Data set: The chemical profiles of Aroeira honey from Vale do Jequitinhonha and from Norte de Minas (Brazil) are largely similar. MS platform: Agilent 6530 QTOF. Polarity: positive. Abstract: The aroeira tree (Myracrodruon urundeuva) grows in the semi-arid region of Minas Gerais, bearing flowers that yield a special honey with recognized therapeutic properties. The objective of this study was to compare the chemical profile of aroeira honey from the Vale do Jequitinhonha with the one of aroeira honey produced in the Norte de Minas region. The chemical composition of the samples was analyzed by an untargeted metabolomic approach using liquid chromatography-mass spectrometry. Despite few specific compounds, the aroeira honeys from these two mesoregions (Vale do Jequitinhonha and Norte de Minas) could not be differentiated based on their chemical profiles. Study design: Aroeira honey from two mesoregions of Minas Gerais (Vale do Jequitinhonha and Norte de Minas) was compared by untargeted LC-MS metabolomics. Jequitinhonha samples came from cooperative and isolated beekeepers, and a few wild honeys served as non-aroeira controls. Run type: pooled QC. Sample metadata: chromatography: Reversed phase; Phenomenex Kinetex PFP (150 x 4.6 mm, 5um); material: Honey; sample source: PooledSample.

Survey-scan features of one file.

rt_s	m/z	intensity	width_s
727	129.102	1.6e3	2
727	158.003	1.5e3	4
727	216.159	1.4e3	5
727	223.095	1.4e3	5
727	315.155	1.2e3	4
727	367.067	2.5e3	2
727	335.139	2.5e3	5
727	109.101	1.6e3	3
727	148.112	1.4e3	5
727	136.933	1.3e3	5
727	102.128	1.2e3	5
727	327.040	1.2e3	5
727	287.054	1.2e3	3
727	123.081	1.2e3	5
727	319.114	1.1e3	5
